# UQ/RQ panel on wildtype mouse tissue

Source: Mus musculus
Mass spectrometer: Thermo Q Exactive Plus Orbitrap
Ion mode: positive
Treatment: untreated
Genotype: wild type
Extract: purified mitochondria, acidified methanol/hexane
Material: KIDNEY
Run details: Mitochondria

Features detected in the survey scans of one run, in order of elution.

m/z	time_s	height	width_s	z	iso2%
822.681	362	4.5e4	6	-	-
874.688	362	5.4e4	5	-	-
909.767	362	4.8e4	7	-	-
746.552	362	4.6e4	14	-	-
880.778	362	4.6e4	11	-	-
848.677	362	4.2e4	2	-	-
983.671	362	3.6e4	8	1	-
954.771	363	6.1e4	9	-	-
889.661	363	5.8e4	6	-	-
955.794	363	3.5e4	9	-	-
908.792	365	4.4e4	13	-	-
861.677	365	8.1e4	7	-	-
823.680	367	1.3e5	7	1	-
839.648	367	1.0e5	6	-	-
796.526	367	6.1e4	152	1	-
840.678	367	5.8e4	6	1	25
814.654	367	3.8e4	6	-	-
613.612	367	3.6e4	33	-	-
835.581	367	3.5e4	13	-	-
792.710	367	8.8e4	8	1	-
817.462	367	7.9e4	72	-	-
861.495	368	3.8e4	15	-	-
810.560	368	3.7e4	5	-	-
864.773	372	5.6e4	4	-	-
933.664	372	4.6e4	7	-	-
746.568	374	4.8e4	12	-	-
760.487	374	4.5e4	23	-	-
944.695	375	8.3e4	4	-	-
921.746	375	6.1e4	6	-	-
918.845	376	1.3e5	4	-	-
925.795	376	1.0e5	14	1	-
752.635	376	8.9e4	5	-	-
972.801	376	4.8e4	4	1	-
753.651	376	4.5e4	6	-	-
939.737	376	3.7e4	9	-	-
909.771	376	3.7e4	12	-	-
955.755	377	5.9e4	6	1	-
822.615	377	3.8e4	7	-	-
794.644	378	1.3e5	9	1	-
920.850	378	8.3e4	7	-	-
883.746	378	4.4e4	18	-	-
945.706	378	5.2e4	6	-	-
746.567	379	3.7e4	29	-	-
974.821	379	4.6e4	6	1	-
608.501	379	3.5e4	5	1	24
979.770	380	3.9e4	9	-	-
974.810	380	3.6e4	10	1	-
796.670	381	1.2e5	6	1	20
858.766	381	8.6e4	7	1	-
884.776	381	8.1e4	9	-	-
889.724	381	7.6e4	9	-	-
921.729	381	4.3e4	4	-	-
832.747	381	3.8e4	6	1	-
905.700	381	3.7e4	7	-	-
816.472	382	4.2e4	14	-	-
908.756	383	5.0e4	7	1	-
818.459	384	3.5e4	23	-	-
956.768	386	3.7e4	12	1	-
969.729	388	1.2e5	7	1	38
985.696	388	4.4e4	7	1	57
876.661	388	6.9e4	9	-	-
951.827	389	4.6e4	9	-	-
660.492	389	4.1e4	210	-	-
980.855	389	3.6e4	11	1	46
918.686	391	1.0e5	9	-	-
672.526	391	5.4e4	230	-	-
961.696	392	6.0e4	13	1	56
773.423	392	4.0e4	10	-	-
625.400	392	3.8e4	75	-	-
862.705	392	1.2e5	5	1	-
634.454	393	8.7e4	250	-	-
644.497	393	8.1e4	303	-	-
604.607	393	5.4e4	7	1	-
628.603	393	4.6e4	7	1	-
808.599	394	9.9e4	30	1	-
602.519	394	4.4e4	6	-	-
679.485	394	4.2e4	281	-	-
601.528	394	1.0e5	6	-	-
778.572	394	4.2e4	30	-	-
810.562	394	4.0e4	39	-	-
868.689	395	1.5e5	16	1	-
755.574	395	3.5e4	10	1	-
794.736	399	5.2e4	7	-	-
841.675	399	1.0e5	12	1	31
935.684	399	7.8e4	15	1	51
799.682	399	3.7e4	8	1	-
610.517	403	5.8e4	6	1	-
804.568	403	4.8e4	23	-	-
922.705	403	3.7e4	17	-	-
909.669	403	3.7e4	15	-	-
950.824	406	1.4e5	8	1	52
955.772	406	1.2e5	13	1	31
615.583	406	6.0e4	25	-	-
686.389	406	5.1e4	12	-	-
971.745	407	7.5e4	19	1	-
841.691	407	5.1e4	5	-	-
746.570	407	4.2e4	4	-	-
816.469	407	3.6e4	9	-	-
840.703	407	5.1e4	6	-	-
917.728	407	4.4e4	4	-	-
